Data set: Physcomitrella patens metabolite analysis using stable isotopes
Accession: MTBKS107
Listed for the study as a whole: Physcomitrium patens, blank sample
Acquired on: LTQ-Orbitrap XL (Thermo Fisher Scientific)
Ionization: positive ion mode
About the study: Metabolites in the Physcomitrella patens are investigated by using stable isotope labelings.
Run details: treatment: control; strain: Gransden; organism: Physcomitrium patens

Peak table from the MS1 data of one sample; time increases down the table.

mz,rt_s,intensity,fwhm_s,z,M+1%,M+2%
635.297,1435,3.6e5,23,1,32,-
466.192,1436,5.5e5,11,1,19,-
1083.430,1436,3.1e5,11,1,73,22
449.165,1436,2.9e5,11,1,28,-
662.231,1436,1.8e5,18,2,109,-
447.186,1436,1.6e5,11,-,-,-
492.244,1436,1.6e5,9,-,-,-
201.112,1436,1.4e5,13,-,-,-
464.213,1436,1.4e5,11,-,-,-
680.329,1438,6.1e5,23,-,-,-
345.099,1438,3.1e5,23,2,33,-
356.170,1438,2.7e5,9,1,20,-
635.305,1438,2.7e5,22,-,-,-
748.319,1438,2.6e5,11,1,43,-
555.244,1438,2.0e5,8,1,34,-
471.259,1438,1.3e5,8,-,-,-
365.612,1440,2.2e5,25,2,45,-
1029.456,1440,1.5e5,11,1,44,-
395.191,1442,6.9e5,13,1,18,-
377.181,1442,3.2e5,13,-,-,-
412.218,1442,1.4e5,15,1,23,-
429.212,1442,1.4e5,9,-,-,-
1118.263,1444,7.0e5,20,1,14,-
653.245,1444,5.1e5,13,1,36,-
1117.662,1444,3.8e5,18,1,88,-
681.333,1444,2.2e5,22,-,-,-
1117.862,1446,5.7e5,16,1,38,-
1005.398,1446,5.5e5,9,1,47,18
1118.463,1446,5.4e5,18,1,9,-
637.251,1446,3.3e5,12,1,33,-
521.202,1446,2.3e5,9,-,-,-
1103.855,1446,1.7e5,12,-,-,-
530.162,1446,1.5e5,9,2,54,-
503.203,1447,7.3e5,10,2,52,-
1118.062,1447,6.9e5,16,1,22,-
335.113,1447,5.7e5,10,1,21,-
741.260,1447,4.0e5,7,1,34,-
231.050,1447,2.9e5,12,-,-,-
416.192,1447,2.8e5,10,1,23,-
353.123,1447,2.6e5,10,1,20,-
619.187,1447,2.1e5,7,-,-,-
333.191,1447,2.1e5,14,1,22,-
366.176,1447,2.1e5,10,1,21,-
677.282,1447,2.0e5,9,1,29,-
758.287,1447,1.8e5,7,-,-,-
1104.055,1447,1.6e5,19,-,-,-
1117.461,1447,1.3e5,20,-,-,-
454.328,1449,2.9e5,7,1,19,-
553.286,1449,1.9e5,14,-,-,-
272.201,1449,1.5e5,8,-,-,-
435.186,1451,5.1e5,9,1,17,-
553.301,1451,3.8e5,7,1,32,-
461.202,1451,3.0e5,9,1,29,-
443.191,1451,2.7e5,9,1,19,-
295.092,1451,2.4e5,9,1,13,-
635.252,1451,2.3e5,10,1,36,-
1069.451,1451,2.3e5,9,1,49,-
381.155,1451,1.5e5,9,-,-,-
220.097,1452,1.4e5,10,-,-,-
833.318,1452,1.3e5,10,1,44,-
421.207,1454,2.9e5,9,1,16,-
370.652,1454,1.3e5,14,2,44,-
639.266,1456,4.7e5,14,1,42,-
504.317,1456,4.1e5,16,1,28,-
453.248,1456,4.0e5,9,1,22,-
498.255,1456,3.7e5,9,1,22,-
740.296,1456,1.6e5,16,1,48,-
481.228,1458,4.6e5,9,1,20,-
1114.262,1458,4.2e5,14,-,-,-
463.218,1458,3.6e5,9,-,-,-
123.896,1458,1.6e5,10,-,-,-
494.252,1460,3.7e5,9,1,19,-
468.208,1460,2.9e5,10,1,21,-
1100.456,1460,2.7e5,16,1,50,-
314.160,1460,2.5e5,14,-,-,-
433.171,1460,2.1e5,12,1,22,-
580.333,1460,2.0e5,14,1,31,-
451.181,1460,1.6e5,9,-,-,-
123.874,1460,1.5e5,10,-,-,-
203.128,1460,1.5e5,7,-,-,-
426.212,1461,5.4e5,11,1,24,-
1100.656,1461,3.7e5,16,1,23,-
1100.856,1461,3.6e5,16,1,18,-
1101.057,1461,3.1e5,14,-,-,-
617.261,1463,6.8e5,10,1,32,-
649.251,1463,5.0e5,12,1,38,-
1084.452,1463,4.3e5,11,1,56,17
1204.700,1463,2.5e5,7,1,29,-
1100.255,1463,2.2e5,12,1,110,-
1204.900,1463,2.0e5,10,-,-,-
1205.100,1463,1.9e5,10,-,-,-
432.177,1463,1.6e5,9,-,-,-
1204.499,1463,1.5e5,10,1,57,-
450.169,1463,1.4e5,7,-,-,-
1205.301,1463,1.3e5,10,-,-,-
450.202,1463,1.3e5,7,-,-,-
577.266,1465,5.3e5,9,1,38,-
467.214,1465,3.1e5,9,1,18,-
495.245,1465,3.1e5,9,1,23,-
311.124,1465,2.9e5,9,-,-,-
